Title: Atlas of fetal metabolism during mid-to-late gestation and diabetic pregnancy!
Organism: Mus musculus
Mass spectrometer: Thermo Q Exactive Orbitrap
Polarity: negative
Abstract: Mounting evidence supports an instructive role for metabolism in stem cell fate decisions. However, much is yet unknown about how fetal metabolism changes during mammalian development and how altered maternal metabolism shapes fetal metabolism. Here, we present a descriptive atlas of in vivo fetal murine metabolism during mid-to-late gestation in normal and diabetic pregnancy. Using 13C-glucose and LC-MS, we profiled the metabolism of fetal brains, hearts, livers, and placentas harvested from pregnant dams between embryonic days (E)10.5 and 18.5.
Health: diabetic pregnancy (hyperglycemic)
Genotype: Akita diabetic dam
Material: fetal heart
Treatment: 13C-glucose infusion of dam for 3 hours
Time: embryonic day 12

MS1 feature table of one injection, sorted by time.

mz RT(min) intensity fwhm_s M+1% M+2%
119.9744 7.27 4.1e4 16 - -
434.1346 7.27 4.0e4 29 - -
440.0360 7.27 4.0e4 25 - -
72.0157 7.27 2.8e4 25 - -
113.0592 7.27 2.5e4 41 - -
246.9608 7.27 2.2e4 32 - -
242.0508 7.33 1.9e5 28 - -
190.0133 7.33 1.6e5 28 - -
432.1278 7.33 1.4e5 32 - -
367.1029 7.33 1.3e5 25 - -
373.1241 7.33 1.3e5 25 24 -
173.0441 7.33 1.0e5 40 - -
755.1328 7.33 1.0e5 19 - -
105.0363 7.33 9.8e4 31 - -
248.0710 7.33 9.6e4 28 - -
116.0338 7.33 8.4e4 44 - -
313.1341 7.33 8.2e4 32 - -
308.1172 7.33 7.5e4 29 - -
880.1480 7.33 7.4e4 16 - -
167.0643 7.33 7.3e4 31 - -
433.1310 7.33 6.6e4 29 - -
112.0500 7.33 6.4e4 31 - -
368.1069 7.33 6.1e4 28 - -
243.0542 7.33 6.1e4 22 - -
91.0296 7.33 5.6e4 38 - -
370.1131 7.33 5.2e4 32 - -
262.0561 7.33 4.4e4 28 - -
203.0549 7.33 4.3e4 53 - -
242.0143 7.33 3.5e4 28 - -
215.0551 7.33 3.5e4 69 - -
202.0344 7.33 2.6e4 19 - -
312.0941 7.33 2.5e4 16 - -
334.0709 7.33 2.4e4 22 - -
630.1189 7.38 1.8e5 16 - -
276.0845 7.38 1.7e5 28 - -
118.0396 7.38 1.5e5 31 - -
143.0335 7.38 1.3e5 50 - -
103.9974 7.38 1.2e5 113 - -
310.1240 7.38 9.4e4 19 - -
123.0471 7.38 8.7e4 34 - -
90.0262 7.38 8.7e4 34 - -
74.0224 7.38 8.3e4 31 - -
145.0544 7.38 7.6e4 19 - -
114.0264 7.38 7.4e4 28 - -
182.0648 7.38 7.3e4 38 - -
149.0738 7.38 6.9e4 19 - -
395.0785 7.38 6.9e4 25 - -
312.0857 7.38 6.5e4 25 - -
369.1099 7.38 6.0e4 22 - -
329.1231 7.38 5.5e4 38 - -
247.0311 7.38 4.8e4 28 - -
125.0340 7.38 4.1e4 22 - -
632.1155 7.38 3.9e4 13 - -
316.1445 7.38 3.8e4 13 - -
417.1865 7.38 3.6e4 19 - -
209.0081 7.38 3.6e4 22 - -
311.1275 7.38 3.4e4 13 - -
184.0714 7.38 3.2e4 25 - -
361.0912 7.43 2.0e5 22 29 -
311.1086 7.43 1.7e5 22 - -
180.0582 7.43 1.4e5 34 - -
328.1341 7.43 1.3e5 19 37 -
294.0947 7.43 1.1e5 19 - -
124.0268 7.43 1.0e5 29 - -
73.5678 7.43 9.7e4 25 - -
164.9939 7.43 9.6e4 25 - -
397.1218 7.43 8.2e4 19 - -
912.1291 7.43 7.3e4 22 - -
667.1173 7.43 6.8e4 25 - -
436.1115 7.43 6.7e4 25 - -
237.0800 7.43 6.5e4 22 - -
367.1116 7.43 6.4e4 13 - -
273.0746 7.43 6.3e4 22 - -
363.0977 7.43 6.2e4 19 - -
279.0760 7.43 6.2e4 25 - -
214.0133 7.43 5.9e4 28 - -
191.0549 7.43 5.6e4 53 - -
330.1412 7.43 5.0e4 16 - -
110.0068 7.43 4.7e4 19 - -
239.0865 7.43 4.5e4 25 - -
371.0820 7.43 4.2e4 37 - -
366.1077 7.43 4.0e4 19 - -
364.1010 7.43 4.0e4 19 - -
162.0475 7.43 3.9e4 59 - -
314.1185 7.43 3.6e4 34 - -
349.0645 7.43 3.6e4 19 - -
136.0503 7.43 3.3e4 22 - -
170.0445 7.43 3.2e4 53 - -
103.0296 7.43 3.1e4 22 - -
163.0509 7.43 3.0e4 50 - -
73.5668 7.43 2.9e4 25 - -
391.1018 7.49 1.7e5 22 42 26
113.0341 7.49 1.7e5 28 - -
241.0109 7.49 1.4e5 31 - -
267.0908 7.49 1.3e5 25 - -
292.0580 7.49 1.0e5 19 - -
242.0967 7.49 9.4e4 25 - -
376.1000 7.49 9.3e4 28 - -
181.0616 7.49 9.3e4 31 - -
145.0792 7.49 8.8e4 28 - -
317.1288 7.49 8.4e4 19 - -
193.0342 7.49 7.9e4 37 - -
269.0972 7.49 7.2e4 22 - -
182.9337 7.49 7.1e4 62 - -
312.1120 7.49 6.5e4 16 - -
102.0263 7.49 6.5e4 38 - -
115.0297 7.49 6.1e4 34 - -
358.0802 7.49 6.0e4 31 - -
313.1157 7.49 5.3e4 25 - -
120.0367 7.49 5.2e4 31 - -
121.0392 7.49 4.9e4 50 - -
771.1196 7.49 4.7e4 16 - -
238.0833 7.49 4.7e4 25 - -
253.0559 7.49 4.6e4 22 - -
165.0234 7.49 4.4e4 19 - -
793.1689 7.49 4.1e4 16 - -
291.0850 7.49 3.8e4 13 - -
182.9965 7.49 3.2e4 159 - -
77.0379 7.49 3.1e4 16 - -
121.0134 7.49 2.5e4 12 - -
343.0807 7.49 2.4e4 16 - -
417.0937 7.54 1.7e5 19 - -
272.1076 7.54 1.6e5 22 - -
144.0049 7.54 1.5e5 53 - -
199.0364 7.54 1.2e5 12 - -
196.0273 7.54 1.2e5 25 - -
321.1292 7.54 9.3e4 19 - -
365.1341 7.54 9.0e4 25 - -
268.0942 7.54 8.6e4 22 - -
255.0082 7.54 6.6e4 16 - -
167.0423 7.54 6.3e4 25 - -
418.1123 7.54 5.6e4 19 - -
188.1027 7.54 5.1e4 19 - -
182.8970 7.54 4.3e4 78 - -
394.1115 7.54 3.9e4 22 - -
382.1205 7.54 3.4e4 12 - -
270.1007 7.54 3.2e4 19 - -
95.0124 7.54 3.2e4 31 - -
633.1741 7.54 2.5e4 28 - -
221.0759 7.59 1.7e5 22 - -
219.0692 7.59 1.6e5 28 - -
471.1034 7.59 1.4e5 19 21 -
220.0726 7.59 1.4e5 22 - -
290.0620 7.59 1.2e5 28 - -
433.0553 7.59 9.3e4 15 - -
164.9963 7.59 8.5e4 18 - -
165.0109 7.59 7.9e4 19 - -
165.0417 7.59 7.6e4 22 - -
286.0099 7.59 6.8e4 28 - -
453.0719 7.59 6.4e4 15 - -
222.0793 7.59 6.4e4 19 - -
414.0839 7.59 5.4e4 19 - -
569.1853 7.59 5.0e4 12 - -
377.1028 7.59 4.5e4 28 - -
223.0828 7.59 4.5e4 12 - -
164.9881 7.59 3.6e4 19 - -
466.1219 7.59 3.3e4 18 - -
165.0320 7.59 2.9e4 16 - -
257.1021 7.59 2.3e4 18 - -
326.1081 7.64 1.5e5 21 - -
327.1114 7.64 7.0e4 21 - -
286.0462 7.64 6.6e4 18 - -
299.1181 7.64 6.3e4 25 - -
332.1285 7.64 6.1e4 18 - -
190.0346 7.64 4.8e4 66 - -
139.0056 7.64 4.8e4 59 - -
333.1324 7.64 2.9e4 12 - -
130.9994 7.69 2.0e5 18 - -
599.1621 7.69 1.7e5 18 30 -
293.0980 7.69 1.4e5 34 - -
328.0573 7.69 9.8e4 18 - -
286.0429 7.69 8.9e4 28 - -
328.1151 7.69 8.5e4 18 - -
293.0416 7.69 8.4e4 15 - -
271.0599 7.69 7.6e4 18 - -
573.1254 7.69 6.4e4 15 - -
146.0904 7.69 5.9e4 15 - -
236.0225 7.69 5.7e4 31 - -
324.0925 7.69 5.5e4 25 - -
306.0140 7.69 4.8e4 21 - -
308.0412 7.69 4.3e4 27 - -
574.1290 7.69 3.9e4 12 - -
455.0938 7.69 3.3e4 15 - -
170.0192 7.69 2.4e4 18 - -
201.0394 7.69 2.0e4 12 - -
444.1707 7.74 2.0e5 22 17 -
147.0415 7.74 1.3e5 15 - -
596.1522 7.74 7.0e4 15 - -
308.0972 7.74 6.6e4 19 - -
521.1304 7.74 6.1e4 18 - -
579.1459 7.74 5.9e4 15 - -
302.0540 7.74 5.2e4 27 - -
614.1556 7.74 4.7e4 15 - -
71.5149 7.74 3.3e4 21 - -
76.5190 7.74 2.4e4 12 - -
281.2477 7.74 2.1e4 80 - -
145.0492 7.79 1.9e5 31 - -
489.1409 7.79 1.4e5 25 - -
146.0200 7.79 9.9e4 28 - -
341.1078 7.79 9.7e4 24 - -
